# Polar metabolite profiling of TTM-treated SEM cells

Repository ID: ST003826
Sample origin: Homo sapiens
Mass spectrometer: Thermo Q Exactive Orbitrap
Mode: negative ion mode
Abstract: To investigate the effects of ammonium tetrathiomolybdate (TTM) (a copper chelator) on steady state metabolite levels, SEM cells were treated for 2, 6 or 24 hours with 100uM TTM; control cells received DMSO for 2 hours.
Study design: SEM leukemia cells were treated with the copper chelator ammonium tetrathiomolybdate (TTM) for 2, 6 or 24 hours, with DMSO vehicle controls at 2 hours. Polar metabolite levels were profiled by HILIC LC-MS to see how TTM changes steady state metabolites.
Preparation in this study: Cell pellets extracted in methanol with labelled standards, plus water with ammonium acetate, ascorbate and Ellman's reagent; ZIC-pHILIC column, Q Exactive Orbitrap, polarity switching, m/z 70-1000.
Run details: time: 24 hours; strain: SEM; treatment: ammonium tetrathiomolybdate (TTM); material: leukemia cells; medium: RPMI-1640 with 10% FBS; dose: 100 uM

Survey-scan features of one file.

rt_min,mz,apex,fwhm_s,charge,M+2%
2.62,178.992,8.5e7,79,1,5
2.62,193.007,2.6e7,137,1,4
2.62,446.970,1.9e7,60,-,-
2.62,164.989,1.0e7,81,1,-
2.62,122.007,3.8e6,61,1,4
2.64,148.994,4.6e7,79,1,4
2.64,120.999,8.9e6,66,-,-
2.64,150.002,6.8e6,74,-,-
2.68,447.974,3.6e6,59,-,-
2.76,222.981,2.4e7,62,-,-
2.76,227.019,5.2e6,14,1,-
2.82,121.029,4.1e6,18,1,-
2.89,154.014,6.7e6,13,1,-
2.91,94.980,1.0e7,97,-,-
3.01,458.908,7.4e7,22,1,17
3.03,257.030,6.5e6,24,1,-
3.10,379.006,2.3e7,21,1,8
3.10,126.968,5.8e6,6,-,-
3.12,122.991,8.6e6,6,-,-
3.12,127.003,4.0e6,15,-,-
3.18,135.056,5.2e6,17,1,-
3.26,138.986,7.6e6,8,-,-
3.30,338.957,5.0e7,24,1,13
3.30,293.968,6.4e6,22,-,-
3.32,426.936,1.0e9,25,1,12
3.32,110.991,3.4e7,10,-,-
3.33,153.006,3.7e6,34,-,-
3.33,855.888,3.6e6,16,-,-
3.37,94.980,9.0e6,34,-,-
3.37,156.958,5.6e6,15,-,-
3.37,430.927,5.1e6,24,-,-
3.39,152.989,1.5e8,14,-,-
3.39,854.885,8.4e6,15,-,-
3.39,426.912,6.8e6,17,-,-
3.41,292.964,4.6e7,28,-,-
3.41,382.947,1.6e7,25,1,13
3.41,124.994,1.2e7,15,-,-
3.41,170.958,8.2e6,29,-,-
3.41,294.960,6.8e6,24,-,-
3.43,184.961,1.7e8,30,1,9
3.43,228.950,4.4e7,29,1,-
3.43,142.963,1.4e7,26,-,-
3.43,136.004,5.8e6,30,-,-
3.43,114.968,5.5e6,25,-,-
3.45,154.963,7.7e7,30,1,3
3.45,107.991,1.6e7,16,-,-
3.45,153.992,1.0e7,17,-,-
3.47,126.968,2.9e7,29,1,-
3.47,289.953,9.1e6,24,-,-
3.47,291.956,6.2e6,29,-,-
3.51,229.958,9.9e6,72,-,-
3.51,123.008,9.3e6,31,-,-
3.53,230.946,4.1e6,22,-,-
3.54,822.911,1.8e7,21,1,29
3.54,145.014,7.9e6,9,-,-
3.58,153.992,9.2e6,8,-,-
3.62,145.014,9.1e6,8,-,-
3.64,212.964,3.7e6,8,-,-
3.66,139.989,1.8e7,10,-,-
3.66,812.921,3.6e6,40,-,-
3.68,117.019,3.6e6,9,-,-
3.70,140.981,1.7e7,14,-,-
3.70,153.992,9.8e6,7,-,-
3.72,122.991,6.2e7,26,-,-
3.72,110.991,6.0e7,10,-,-
3.79,189.991,4.9e6,22,-,-
3.81,261.973,4.7e6,18,-,-
3.83,258.976,5.3e6,6,-,-
3.95,153.992,1.2e7,52,-,-
3.95,244.973,1.1e7,84,-,-
3.95,232.992,4.6e6,25,-,-
3.95,232.985,4.4e6,56,-,-
3.95,154.996,4.4e6,64,-,-
3.97,122.991,7.4e7,15,-,-
3.97,140.981,2.5e7,71,-,-
3.97,199.009,2.3e7,82,-,-
3.97,257.999,9.1e6,30,-,-
3.97,275.972,7.5e6,80,-,-
3.97,228.996,4.4e6,57,-,-
4.00,135.986,7.8e6,61,-,-
4.00,188.983,3.8e6,22,-,-
4.02,257.981,3.6e9,85,-,-
4.02,275.979,7.7e7,84,-,-
4.02,110.991,7.7e7,24,-,-
4.02,273.976,7.5e7,84,-,-
4.02,260.987,3.7e7,82,-,-
4.02,233.981,2.9e7,84,-,-
4.02,168.984,1.6e7,103,-,-
4.02,185.968,6.9e6,59,-,-
4.02,139.985,5.7e6,28,-,-
4.02,262.988,4.7e6,76,-,-
4.02,138.991,3.9e6,49,-,-
4.02,173.006,3.8e6,22,-,-
4.02,154.003,3.7e6,34,-,-
4.04,139.989,3.6e7,36,-,-
4.04,153.988,4.0e6,60,-,-
4.04,226.008,3.6e6,24,-,-
4.06,257.970,2.5e7,76,-,-
4.08,94.996,4.0e6,23,-,-
4.12,122.991,7.2e7,25,1,-
